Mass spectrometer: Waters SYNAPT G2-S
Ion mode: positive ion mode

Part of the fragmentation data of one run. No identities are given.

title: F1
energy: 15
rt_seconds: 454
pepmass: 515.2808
moz: [142.9373, 142.9900, 311.8254, 318.1528, 339.2515, 340.2532, 341.2054, 341.2314, 419.0396, 515.2810]
y: [4, 3, 3, 3, 100, 14, 4, 2, 3, 21]

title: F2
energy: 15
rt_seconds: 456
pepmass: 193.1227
moz: [109.0782, 109.9690, 110.9747, 113.9635, 135.0476, 152.0625, 165.0719, 167.0814, 177.0461]
y: [38, 38, 54, 49, 56, 100, 82, 46, 56]

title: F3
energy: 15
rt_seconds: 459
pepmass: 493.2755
moz: [133.1450, 291.1188, 294.8209, 335.1910, 450.4473, 462.8878, 468.0049, 475.2661, 476.2693, 493.2760]
y: [3, 4, 3, 4, 3, 4, 3, 92, 19, 100]

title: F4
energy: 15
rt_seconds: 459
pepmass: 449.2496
moz: [169.0480, 275.0956, 308.1179, 337.0273, 347.1401, 347.1523, 406.2810, 431.2386, 432.2421, 449.2506]
y: [3, 2, 2, 3, 2, 3, 2, 59, 13, 100]

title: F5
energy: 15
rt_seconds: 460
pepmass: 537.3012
moz: [124.8995, 264.1073, 363.2454, 435.1901, 474.1810, 479.2873, 479.2990, 519.2936, 520.2991, 537.3015]
y: [2, 2, 2, 3, 3, 3, 7, 53, 5, 100]

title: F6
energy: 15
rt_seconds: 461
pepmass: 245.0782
moz: [124.0878, 130.0663, 147.0785, 149.0926, 158.8471, 161.9712, 168.0645, 188.9351, 191.0608, 202.0792]
y: [51, 49, 47, 58, 100, 55, 58, 42, 76, 76]

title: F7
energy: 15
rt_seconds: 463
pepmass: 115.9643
moz: [104.4207]
y: [100]

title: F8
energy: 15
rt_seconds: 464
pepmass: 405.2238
moz: [105.0724, 122.9737, 136.9899, 143.0027, 179.1457, 185.0140, 250.0639, 281.0681, 405.2216, 405.2297]
y: [18, 30, 20, 18, 19, 22, 21, 35, 100, 22]

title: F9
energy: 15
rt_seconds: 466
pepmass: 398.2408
moz: [398.2406]
y: [100]

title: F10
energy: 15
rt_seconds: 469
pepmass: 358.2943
moz: [106.0850, 135.0813, 140.9595, 142.0028, 159.0087, 209.1344, 224.1249, 227.1970, 231.0708, 271.0614]
y: [47, 100, 61, 55, 45, 55, 41, 65, 71, 90]

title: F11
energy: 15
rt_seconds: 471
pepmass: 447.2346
moz: [222.8784, 363.9623, 364.9051, 381.7945, 389.2277, 395.2268, 431.2371, 432.2482, 447.2294, 447.2372]
y: [19, 31, 15, 17, 18, 19, 29, 22, 100, 42]

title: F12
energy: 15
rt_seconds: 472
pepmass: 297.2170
moz: [131.0827, 133.1023, 158.9806, 169.1015, 176.8564, 177.0891, 215.8873, 219.1741, 240.8872, 244.2625]
y: [47, 68, 53, 68, 53, 57, 100, 55, 79, 57]

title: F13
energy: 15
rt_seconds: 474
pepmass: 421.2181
moz: [164.8176, 296.2048, 300.7394, 342.9735, 344.7277, 346.1972, 349.1725, 390.8170, 390.9848, 409.9373]
y: [51, 52, 100, 56, 62, 57, 60, 65, 55, 62]

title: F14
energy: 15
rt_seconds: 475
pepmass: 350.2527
moz: [109.0939, 119.0845, 126.0621, 136.0798, 136.9879, 143.0833, 171.0846, 181.8881, 250.0438, 257.1553]
y: [41, 46, 50, 71, 48, 46, 100, 43, 70, 80]

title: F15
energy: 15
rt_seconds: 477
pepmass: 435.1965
moz: [177.0200, 180.1004, 181.1019, 259.1552, 260.1745, 274.1458, 304.8573, 315.2637, 389.2841, 435.1905]
y: [46, 48, 73, 56, 100, 98, 69, 75, 65, 74]

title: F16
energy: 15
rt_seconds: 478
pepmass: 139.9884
moz: [100.9600, 104.8574, 107.9665, 112.8518, 115.9148, 116.0418, 116.0560, 117.8661, 128.0782, 136.1118]
y: [41, 59, 43, 100, 45, 57, 48, 77, 64, 48]

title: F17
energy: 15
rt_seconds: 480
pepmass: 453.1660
moz: [214.1004, 257.1681, 271.1522, 272.1455, 281.1485, 284.8141, 287.7575, 329.2127, 421.2749, 435.2202]
y: [78, 89, 59, 44, 100, 52, 46, 52, 74, 65]

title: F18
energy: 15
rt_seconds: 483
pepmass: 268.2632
moz: [124.9163, 132.9030, 148.0807, 150.1003, 173.0934, 174.1027, 178.9817, 183.1158, 207.0681, 268.2633]
y: [57, 43, 59, 46, 100, 74, 67, 33, 65, 76]

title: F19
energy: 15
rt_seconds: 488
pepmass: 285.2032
moz: [117.9591, 132.0905, 174.8613, 176.1074, 176.8533, 177.8577, 215.8904, 218.8777, 227.1969, 227.2052]
y: [61, 100, 92, 59, 100, 53, 45, 43, 60, 99]

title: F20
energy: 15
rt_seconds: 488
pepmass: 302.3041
moz: [112.9271, 119.0867, 145.0650, 211.2223, 211.9619, 243.1276, 278.0733]
y: [78, 100, 74, 65, 73, 78, 61]

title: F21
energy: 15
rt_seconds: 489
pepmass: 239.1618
moz: [107.0599, 181.1142]
y: [100, 60]

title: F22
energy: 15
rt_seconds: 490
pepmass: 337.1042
moz: [104.0912, 128.1080, 138.0900, 268.9283, 277.3260, 305.9636, 308.8315, 327.0630, 327.1426, 337.1043]
y: [11, 15, 12, 11, 19, 11, 11, 23, 15, 100]

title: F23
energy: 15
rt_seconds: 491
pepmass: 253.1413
moz: [118.9845, 157.1045, 172.0754, 173.0293, 187.1513, 213.1360, 214.8188, 225.0709, 225.1043, 239.1163]
y: [57, 90, 100, 58, 66, 90, 79, 79, 83, 69]

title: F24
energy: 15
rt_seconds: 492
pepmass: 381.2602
moz: [128.9823, 165.0676, 168.0376, 171.0685, 185.0692, 192.8401, 248.2077, 255.1836, 285.1312, 371.3823]
y: [45, 43, 43, 48, 45, 100, 50, 43, 45, 88]

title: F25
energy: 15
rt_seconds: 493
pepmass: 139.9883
moz: [102.1391, 111.8813, 123.0426, 123.9582, 123.9825, 126.0401]
y: [87, 64, 79, 67, 74, 100]

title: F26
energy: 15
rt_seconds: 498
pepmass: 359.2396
moz: [157.1730, 229.2688, 232.2218, 236.1226, 238.2762, 275.2119, 310.1957, 311.8928, 312.0598, 359.2407]
y: [3, 5, 3, 3, 3, 3, 3, 4, 3, 100]

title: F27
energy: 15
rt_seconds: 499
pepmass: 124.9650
moz: [109.0745]
y: [100]

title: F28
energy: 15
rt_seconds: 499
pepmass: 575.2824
moz: [300.1484, 334.9966, 371.1056, 399.2432, 399.2508, 400.2556, 409.0735, 460.8738, 575.2751, 575.2896]
y: [18, 23, 17, 23, 100, 26, 22, 22, 38, 28]

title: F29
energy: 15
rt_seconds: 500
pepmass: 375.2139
moz: [109.8572, 172.0813, 234.1685, 237.9383, 277.7906, 294.9706, 295.1602, 317.0277, 347.0927, 368.0302]
y: [35, 40, 100, 60, 35, 63, 38, 38, 38, 47]

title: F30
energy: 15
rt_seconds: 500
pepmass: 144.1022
moz: [112.7275, 144.1008]
y: [47, 100]

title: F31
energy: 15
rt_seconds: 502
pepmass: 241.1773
moz: [120.0831, 146.0396, 161.0952, 174.0782, 195.8594, 203.0316, 207.8696, 220.0216, 225.8691, 236.7531]
y: [18, 21, 20, 17, 100, 33, 19, 19, 18, 17]

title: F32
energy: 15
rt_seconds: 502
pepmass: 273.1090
moz: [107.0463, 118.9614, 122.0708, 128.9100, 172.1115, 181.0841, 189.0789, 240.1513, 260.1637, 269.9474]
y: [52, 43, 57, 55, 86, 38, 100, 67, 43, 93]

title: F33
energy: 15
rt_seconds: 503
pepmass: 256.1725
moz: [105.0681, 135.1176, 170.0964, 172.9903, 179.0869, 184.8692, 187.1484, 195.0639, 200.0803, 217.8852]
y: [71, 100, 78, 51, 71, 62, 62, 64, 53, 53]

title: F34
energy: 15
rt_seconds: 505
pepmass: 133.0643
moz: [117.9614]
y: [100]

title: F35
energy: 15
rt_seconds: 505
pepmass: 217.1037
moz: [100.9578, 129.0709, 131.0726, 146.0052, 173.0982, 176.9218, 178.0773, 179.1561]
y: [50, 100, 27, 35, 50, 35, 77, 29]

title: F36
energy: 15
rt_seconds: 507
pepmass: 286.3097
moz: [107.8508, 114.0867, 151.1247, 174.8683, 175.2153, 176.8535, 190.1322, 204.8505, 279.9660, 286.3133]
y: [51, 35, 30, 42, 34, 30, 33, 34, 33, 100]

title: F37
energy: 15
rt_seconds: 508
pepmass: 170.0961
moz: [155.0883, 159.0803, 170.0970]
y: [53, 53, 100]

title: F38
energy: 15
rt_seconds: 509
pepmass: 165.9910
moz: [125.9671, 126.0792, 127.0563, 135.0124, 148.0400, 149.0486]
y: [100, 92, 71, 96, 79, 58]

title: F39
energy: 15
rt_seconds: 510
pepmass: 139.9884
moz: [110.9302, 114.0097, 118.9029, 118.9567, 120.0740, 124.9627, 125.1310, 133.9400]
y: [62, 52, 100, 47, 52, 62, 59, 59]

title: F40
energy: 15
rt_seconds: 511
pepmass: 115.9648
moz: [104.9731]
y: [100]

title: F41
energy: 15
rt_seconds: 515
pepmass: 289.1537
moz: [102.1361, 123.0737, 168.0859, 185.9977, 205.0697, 212.2293, 214.8089, 238.8718, 262.0711, 277.0410]
y: [79, 100, 60, 69, 62, 62, 90, 92, 71, 62]

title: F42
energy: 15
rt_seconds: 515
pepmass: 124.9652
moz: [116.5549]
y: [100]

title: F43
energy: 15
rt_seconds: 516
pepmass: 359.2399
moz: [117.0684, 118.0731, 119.0853, 129.9820, 196.8913, 242.2834, 247.0625, 340.3528, 341.3548, 359.2371]
y: [10, 24, 55, 14, 15, 31, 9, 30, 9, 100]

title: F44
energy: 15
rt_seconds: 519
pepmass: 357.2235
moz: [117.0684, 139.0712, 174.0515, 189.1180, 235.8361, 258.2302, 298.0825, 340.2053, 349.8464, 357.2247]
y: [38, 46, 23, 53, 30, 30, 60, 23, 20, 100]

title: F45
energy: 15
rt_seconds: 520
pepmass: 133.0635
moz: [100.9535, 106.0646, 118.9559]
y: [100, 76, 100]

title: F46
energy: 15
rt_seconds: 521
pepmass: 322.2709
moz: [130.0177, 188.7720, 190.8310, 202.8612, 215.8891, 215.9542, 252.2471, 261.0377, 284.8473, 308.0545]
y: [61, 69, 59, 89, 64, 74, 84, 100, 51, 82]

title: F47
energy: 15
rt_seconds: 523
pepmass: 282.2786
moz: [115.0529, 134.0971, 141.0687, 174.8637, 202.8567, 215.8879, 225.0771, 227.9327, 241.1823, 247.2685]
y: [34, 38, 33, 100, 33, 60, 33, 57, 43, 29]

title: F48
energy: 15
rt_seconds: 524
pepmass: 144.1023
moz: [102.9536, 103.9541, 144.1042]
y: [25, 24, 100]

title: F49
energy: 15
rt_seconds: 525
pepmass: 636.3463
moz: [159.1149, 222.9100, 264.9390, 268.9597, 300.2897, 365.1305, 378.0398, 482.7523, 577.3882, 618.5520]
y: [24, 35, 42, 32, 100, 29, 23, 32, 24, 47]

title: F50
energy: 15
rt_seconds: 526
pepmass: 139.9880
moz: [100.9568, 101.9382, 104.0422, 109.0956, 119.9279, 127.0160, 127.1629, 132.0197]
y: [26, 24, 53, 24, 100, 35, 47, 24]

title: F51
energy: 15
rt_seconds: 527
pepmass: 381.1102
moz: [136.0610, 137.0590, 251.9940, 253.3055, 296.0303, 298.7354, 343.1891, 347.2373, 354.6947, 363.7551]
y: [60, 81, 71, 62, 67, 86, 60, 62, 69, 100]

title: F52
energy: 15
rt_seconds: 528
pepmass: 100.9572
moz: [100.0759]
y: [100]

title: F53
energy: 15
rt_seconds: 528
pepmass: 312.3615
moz: [117.9582, 121.0273, 121.0312, 149.0241, 150.0255, 171.0784, 270.1229, 290.8055, 295.2088, 312.3596]
y: [10, 38, 18, 100, 9, 10, 19, 10, 10, 15]

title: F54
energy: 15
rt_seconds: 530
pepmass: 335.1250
moz: [157.1875, 187.1127, 191.8467, 220.9331, 227.2315, 228.7353, 232.2411, 297.7990, 322.2913, 335.1258]
y: [3, 4, 4, 5, 4, 4, 6, 4, 4, 100]

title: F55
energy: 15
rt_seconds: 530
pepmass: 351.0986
moz: [117.0707, 218.7871, 240.8461, 257.7181, 311.1213, 313.1517, 315.3529, 320.2152, 329.1617, 339.0531]
y: [24, 25, 36, 63, 37, 20, 28, 100, 34, 86]

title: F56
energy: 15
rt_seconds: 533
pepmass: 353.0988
moz: [149.0874, 156.9265, 165.8757, 182.9750, 250.9672, 254.8707, 256.8657, 266.3023, 268.2147, 327.3386]
y: [90, 67, 45, 76, 45, 100, 45, 48, 50, 69]

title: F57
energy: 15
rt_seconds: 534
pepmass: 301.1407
moz: [102.1184, 102.8617, 141.0022, 154.0682, 162.1631, 203.8320, 268.1266, 279.9954, 281.2658, 301.1440]
y: [64, 66, 75, 61, 66, 64, 88, 61, 64, 100]

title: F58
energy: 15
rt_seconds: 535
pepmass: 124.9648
moz: [124.8865, 124.9505]
y: [62, 100]

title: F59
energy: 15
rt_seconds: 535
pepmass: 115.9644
moz: [102.1733, 113.5281]
y: [77, 100]

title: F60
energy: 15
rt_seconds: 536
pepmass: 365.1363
moz: [105.0008, 127.0073, 177.1409, 187.0599, 205.1228, 215.1717, 217.9288, 340.1878, 346.7715, 365.1344]
y: [32, 39, 75, 59, 44, 58, 37, 100, 32, 36]

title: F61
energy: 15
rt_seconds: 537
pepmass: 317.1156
moz: [116.9757, 137.0577, 150.9689, 153.0716, 178.9641, 213.1153, 219.9899, 231.0842, 234.1324, 287.1535]
y: [40, 51, 49, 64, 57, 64, 40, 49, 100, 43]

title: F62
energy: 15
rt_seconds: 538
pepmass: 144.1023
moz: [100.1136, 102.9371, 103.9583, 107.0300, 110.8811, 119.0618, 128.0253, 140.8978, 141.1657, 144.1031]
y: [69, 67, 52, 86, 100, 62, 90, 90, 76, 99]

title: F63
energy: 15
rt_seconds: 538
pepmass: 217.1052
moz: [102.1315, 107.0576, 110.0840, 115.1134, 125.1069, 148.0239, 151.1465, 152.0382, 187.0987, 202.1191]
y: [13, 16, 9, 7, 11, 18, 100, 17, 8, 9]

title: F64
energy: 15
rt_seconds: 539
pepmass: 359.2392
moz: [110.9225, 167.0871, 183.1014, 185.1144, 187.9884, 273.0485, 327.9598, 338.6711, 347.8873, 359.2394]
y: [5, 9, 6, 8, 13, 6, 12, 5, 15, 100]

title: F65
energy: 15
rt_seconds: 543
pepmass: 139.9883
moz: [100.9544]
y: [100]

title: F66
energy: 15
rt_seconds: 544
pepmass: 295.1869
moz: [123.1176, 157.0791, 157.9856, 169.0778, 174.8604, 182.0940, 198.0757, 215.1203, 215.8930, 254.1371]
y: [52, 73, 41, 41, 38, 46, 45, 48, 41, 100]

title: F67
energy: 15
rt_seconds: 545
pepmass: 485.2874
moz: [118.9698, 183.0155, 184.8900, 328.9246, 345.2296, 353.1289, 366.8233, 371.7883, 402.8683, 425.2241]
y: [60, 56, 100, 44, 79, 86, 49, 49, 60, 60]

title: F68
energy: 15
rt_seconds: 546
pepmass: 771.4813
moz: [283.2691, 308.0724, 425.3188, 483.8732, 562.9310, 587.7431, 591.4976, 630.5673, 735.0606, 771.4779]
y: [4, 6, 3, 4, 4, 4, 4, 6, 4, 100]

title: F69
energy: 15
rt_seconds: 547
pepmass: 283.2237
moz: [126.9642, 134.0909, 174.8600, 180.2227, 199.8946, 212.8790, 215.8884, 217.8826, 223.9405, 283.2259]
y: [6, 10, 5, 100, 8, 8, 8, 6, 7, 6]

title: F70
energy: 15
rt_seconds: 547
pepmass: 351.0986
moz: [144.9006, 193.0757, 207.9466, 217.0013, 227.8716, 252.8670, 254.8589, 282.2255, 306.2807, 319.1075]
y: [41, 12, 100, 15, 12, 14, 15, 19, 17, 12]

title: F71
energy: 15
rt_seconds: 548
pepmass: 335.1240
moz: [117.0705, 118.8747, 157.0606, 164.8700, 210.8633, 219.9326, 230.7882, 268.1445, 289.3573, 321.1265]
y: [45, 55, 52, 38, 38, 75, 65, 100, 50, 80]

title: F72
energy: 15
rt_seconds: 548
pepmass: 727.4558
moz: [139.0494, 253.8810, 316.7669, 327.8224, 423.1194, 499.9206, 562.9958, 605.9975, 610.0172, 727.4566]
y: [5, 5, 7, 3, 6, 3, 3, 5, 3, 100]

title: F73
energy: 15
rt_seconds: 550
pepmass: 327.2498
moz: [121.0319, 136.1533, 154.1489, 204.9042, 210.8300, 226.1570, 281.2047, 297.7681, 322.3092, 327.2504]
y: [15, 10, 13, 8, 10, 11, 7, 12, 9, 100]

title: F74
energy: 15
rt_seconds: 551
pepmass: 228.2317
moz: [110.0712, 111.0929, 117.0658, 128.0624, 141.0700, 159.0898, 161.0600, 168.0796, 213.1294, 216.0779]
y: [38, 33, 38, 60, 40, 33, 100, 67, 33, 48]

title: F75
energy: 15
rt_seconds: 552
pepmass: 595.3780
moz: [172.9406, 174.0963, 271.1512, 331.2226, 340.3535, 342.7977, 359.2014, 359.3689, 371.1213, 595.3741]
y: [21, 23, 29, 22, 18, 15, 22, 14, 14, 100]

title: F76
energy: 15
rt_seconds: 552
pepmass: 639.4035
moz: [174.9380, 331.2195, 331.2267, 346.4306, 374.8201, 376.2382, 398.7010, 464.6907, 553.5370, 639.4030]
y: [21, 21, 24, 15, 13, 14, 11, 10, 23, 100]

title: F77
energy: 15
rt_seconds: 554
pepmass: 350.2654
moz: [114.0778, 161.9877, 267.0631, 294.3623, 304.2586, 311.0961, 316.2939, 317.7088, 327.3192, 346.2943]
y: [58, 78, 58, 77, 100, 90, 65, 58, 60, 65]

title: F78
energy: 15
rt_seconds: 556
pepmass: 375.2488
moz: [120.0834, 150.9155, 150.9663, 199.0796, 206.0816, 239.1667, 258.9506, 292.2230, 302.1848, 375.2493]
y: [3, 100, 4, 3, 3, 2, 3, 2, 3, 5]

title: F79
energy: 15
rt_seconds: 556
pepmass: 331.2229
moz: [116.8806, 175.1023, 190.1535, 190.9672, 213.1641, 234.0770, 291.0289]
y: [19, 21, 19, 100, 19, 19, 21]

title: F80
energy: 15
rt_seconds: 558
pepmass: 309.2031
moz: [144.1205, 190.8017, 199.1657, 209.8736, 218.9659, 229.1147, 231.1878, 235.8061, 235.8122, 276.3336]
y: [50, 49, 56, 75, 82, 66, 100, 54, 50, 51]

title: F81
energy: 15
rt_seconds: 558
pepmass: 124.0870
moz: [103.1817, 110.3347]
y: [100, 62]

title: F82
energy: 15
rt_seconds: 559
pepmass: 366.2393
moz: [161.1311, 175.8696, 214.0329, 256.0281, 283.1931, 306.2023, 311.8961, 318.2267, 327.0724, 351.2043]
y: [54, 82, 92, 49, 51, 100, 74, 59, 51, 82]

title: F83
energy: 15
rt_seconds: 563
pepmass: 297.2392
moz: [101.1391, 143.0721, 177.2017, 221.0328, 242.7882, 246.0121, 273.2739, 283.7198, 297.2354, 297.2429]
y: [23, 21, 22, 31, 21, 26, 24, 24, 82, 100]

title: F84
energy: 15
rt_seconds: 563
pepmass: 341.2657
moz: [140.0694, 160.0889, 169.9938, 190.0989, 215.1049, 218.8334, 253.1209, 256.0816, 258.7421, 341.2642]
y: [4, 4, 6, 3, 3, 6, 4, 7, 4, 100]

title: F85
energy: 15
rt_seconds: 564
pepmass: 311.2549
moz: [159.0741, 216.9110, 223.2445, 229.1306, 242.1879, 253.1731, 256.1340, 274.7728, 296.3242, 311.2515]
y: [52, 76, 57, 79, 76, 52, 100, 48, 64, 76]

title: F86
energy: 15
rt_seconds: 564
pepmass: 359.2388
moz: [105.1102, 171.0789, 243.1582, 246.1810, 269.1315, 299.1835, 315.0848, 317.2036, 346.3881, 359.2404]
y: [4, 5, 4, 4, 5, 5, 5, 4, 6, 100]

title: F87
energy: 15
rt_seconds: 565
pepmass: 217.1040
moz: [115.0505, 122.0843, 123.0931, 125.0848, 131.0838, 136.0228, 141.0679, 177.0788, 202.0807, 202.1202]
y: [78, 50, 100, 83, 75, 58, 64, 72, 44, 69]

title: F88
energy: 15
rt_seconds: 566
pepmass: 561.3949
moz: [272.8480, 282.2795, 354.8843, 378.8982, 436.6896, 483.4340, 514.4107, 523.8156, 556.4360, 561.3942]
y: [9, 5, 4, 6, 5, 4, 4, 5, 5, 100]

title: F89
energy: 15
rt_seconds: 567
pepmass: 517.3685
moz: [145.8367, 223.9974, 259.2124, 281.0417, 281.0530, 281.7957, 399.0212, 441.1764, 501.9667, 517.3693]
y: [1, 1, 2, 1, 1, 1, 1, 1, 1, 100]

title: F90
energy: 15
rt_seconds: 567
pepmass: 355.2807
moz: [184.8900, 205.8330, 211.1122, 216.8387, 236.1078, 274.1525, 314.9453, 320.2891, 323.3865, 355.2793]
y: [7, 8, 7, 14, 6, 6, 6, 9, 8, 100]

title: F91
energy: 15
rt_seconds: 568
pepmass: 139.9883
moz: [139.0878, 139.1031]
y: [34, 100]

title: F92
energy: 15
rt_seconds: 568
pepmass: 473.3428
moz: [112.8961, 201.0231, 202.1432, 301.9608, 311.2966, 362.7629, 427.4408, 432.1428, 442.0021, 473.3433]
y: [2, 3, 3, 2, 4, 2, 2, 2, 2, 100]

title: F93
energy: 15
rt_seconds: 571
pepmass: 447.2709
moz: [103.0285, 122.0868, 171.1628, 216.8355, 326.0223, 346.3365, 362.9566, 367.7044, 373.3369, 447.2718]
y: [3, 6, 9, 4, 3, 4, 4, 3, 5, 100]

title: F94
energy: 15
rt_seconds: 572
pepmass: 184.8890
moz: [120.9654, 133.0745, 158.0702, 182.0967]
y: [69, 87, 80, 100]

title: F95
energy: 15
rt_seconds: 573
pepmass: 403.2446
moz: [112.8970, 191.0857, 246.8673, 248.0698, 269.0135, 277.1028, 283.2630, 335.0187, 359.2409, 403.2434]
y: [3, 4, 3, 3, 4, 4, 9, 4, 6, 100]

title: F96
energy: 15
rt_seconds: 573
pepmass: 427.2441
moz: [114.0672, 154.9682, 154.9991, 218.1127, 264.9710, 310.3084, 311.2903, 312.2982, 314.2865, 388.1331]
y: [32, 45, 29, 31, 31, 34, 100, 54, 51, 46]

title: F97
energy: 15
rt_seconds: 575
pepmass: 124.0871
moz: [110.6819, 124.0885]
y: [74, 100]

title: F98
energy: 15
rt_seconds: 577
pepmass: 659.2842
moz: [112.8952, 138.9878, 184.8861, 346.8793, 354.0855, 366.7868, 444.8282, 469.0299, 494.9477, 659.2910]
y: [58, 60, 94, 67, 65, 77, 73, 60, 100, 83]

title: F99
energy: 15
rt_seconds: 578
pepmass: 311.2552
moz: [106.9012, 136.1055, 142.0811, 147.9024, 160.1130, 161.0962, 235.7957, 268.2653, 286.9439, 311.2549]
y: [13, 10, 8, 8, 13, 7, 7, 9, 12, 100]

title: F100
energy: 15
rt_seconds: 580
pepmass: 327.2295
moz: [123.0542, 148.0883, 169.0800, 187.2212, 194.9642, 217.8893, 238.1678, 257.9421, 287.1094, 315.0977]
y: [69, 53, 57, 96, 80, 100, 61, 45, 39, 39]
